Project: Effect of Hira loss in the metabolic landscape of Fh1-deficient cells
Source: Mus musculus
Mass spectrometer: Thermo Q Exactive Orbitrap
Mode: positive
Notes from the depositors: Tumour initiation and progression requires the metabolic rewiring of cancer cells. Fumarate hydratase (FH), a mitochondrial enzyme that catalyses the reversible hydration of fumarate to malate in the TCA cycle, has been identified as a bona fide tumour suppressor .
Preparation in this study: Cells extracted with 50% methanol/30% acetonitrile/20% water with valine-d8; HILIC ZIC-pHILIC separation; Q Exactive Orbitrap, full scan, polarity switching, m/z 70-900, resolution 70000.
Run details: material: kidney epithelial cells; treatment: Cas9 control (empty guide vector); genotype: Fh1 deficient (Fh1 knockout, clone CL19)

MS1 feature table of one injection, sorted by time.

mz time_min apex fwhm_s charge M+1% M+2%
190.107 8.44 1.7e6 56 1 11 -
106.086 8.44 1.2e6 15 - - -
141.113 8.44 5.1e5 58 - - -
134.081 8.44 3.8e5 16 - - -
308.090 8.44 3.2e5 21 - - -
340.122 8.44 2.9e5 7 - - -
205.037 8.44 2.8e5 55 - - -
249.123 8.44 2.4e5 23 - - -
225.123 8.44 2.3e5 14 - - -
170.129 8.44 2.1e5 13 - - -
305.251 8.46 5.0e5 50 - - -
128.082 8.46 3.2e5 30 - - -
172.097 8.46 3.0e5 12 - - -
344.090 8.48 4.8e5 10 - - -
225.134 8.48 4.7e5 58 - - -
227.139 8.48 2.8e5 10 - - -
222.170 8.48 2.2e5 21 - - -
360.047 8.48 2.2e5 10 - - -
405.198 8.50 8.8e5 28 - - -
578.273 8.50 6.1e5 75 - - -
550.708 8.50 5.3e5 23 - - -
405.172 8.50 3.8e5 54 - - -
198.112 8.50 3.7e5 13 - - -
486.222 8.50 3.0e5 10 - - -
427.154 8.50 2.5e5 13 - - -
172.110 8.50 2.1e5 14 - - -
202.180 8.50 2.1e5 9 - - -
212.121 8.50 2.1e5 29 - - -
156.102 8.50 1.9e5 13 - - -
271.143 8.50 1.9e5 15 - - -
424.185 8.52 1.7e6 64 - - -
216.066 8.52 6.3e5 22 - - -
596.216 8.52 3.9e5 15 - - -
656.251 8.54 1.4e6 56 - - -
113.071 8.54 7.1e5 58 - - -
111.055 8.54 5.1e5 57 - - -
231.124 8.54 4.9e5 56 - - -
383.203 8.54 4.7e5 34 - - -
128.070 8.54 3.9e5 15 - - -
239.148 8.54 3.7e5 6 - - -
135.101 8.54 2.8e5 9 - - -
265.166 8.54 2.4e5 7 - - -
149.071 8.54 2.2e5 9 - - -
114.091 8.56 1.6e6 40 - - -
446.168 8.56 1.4e6 28 - - -
146.980 8.56 1.4e6 47 - - -
258.123 8.56 9.6e5 13 - - -
193.095 8.56 8.6e5 20 - - -
157.097 8.56 8.3e5 22 - - -
157.170 8.56 8.0e5 86 - - -
149.023 8.56 7.9e5 57 - - -
148.097 8.56 7.9e5 10 - - -
146.081 8.56 6.3e5 20 - - -
158.081 8.56 6.0e5 60 - - -
198.124 8.56 4.7e5 55 - - -
125.107 8.56 4.4e5 6 - - -
188.175 8.56 4.4e5 54 - - -
168.077 8.56 4.0e5 5 - - -
252.048 8.56 3.8e5 9 - - -
251.054 8.56 3.4e5 10 - - -
243.148 8.56 3.0e5 9 - - -
190.957 8.56 3.0e5 23 - - -
385.128 8.56 2.9e5 12 - - -
147.168 8.56 2.6e5 6 - - -
220.182 8.56 2.6e5 14 - - -
151.032 8.56 2.5e5 6 - - -
158.165 8.56 2.4e5 25 - - -
461.138 8.58 7.6e5 19 1 13 -
180.086 8.58 4.8e5 8 - - -
505.220 8.58 4.8e5 23 - - -
126.102 8.58 3.7e5 8 - - -
275.103 8.60 1.5e6 34 1 16 -
596.090 8.60 3.0e5 12 - - -
171.149 8.62 1.1e6 12 - - -
203.052 8.62 4.8e5 8 - - -
615.260 8.63 3.4e5 12 - - -
248.169 8.63 3.3e5 6 - - -
236.073 8.65 1.9e6 14 - - -
502.275 8.65 1.8e6 15 1 22 -
270.148 8.65 1.7e6 42 - - -
447.159 8.65 9.5e5 38 - - -
385.153 8.65 8.0e5 10 - - -
84.044 8.65 7.8e5 9 - - -
602.189 8.65 7.7e5 9 - - -
448.062 8.65 7.6e5 9 - - -
446.065 8.65 7.5e5 8 - - -
280.121 8.65 6.1e5 5 - - -
212.075 8.65 5.9e5 10 - - -
111.117 8.65 5.1e5 5 - - -
391.101 8.65 4.9e5 10 - - -
657.253 8.65 4.3e5 5 - - -
421.199 8.65 4.0e5 15 - - -
358.196 8.65 3.7e5 6 - - -
400.143 8.65 3.4e5 5 - - -
359.181 8.65 1.9e5 10 - - -
173.117 8.65 1.9e5 13 - - -
161.092 8.67 1.8e6 12 - - -
212.111 8.67 1.1e6 14 - - -
422.183 8.67 8.7e5 16 - - -
396.167 8.67 5.0e5 13 - - -
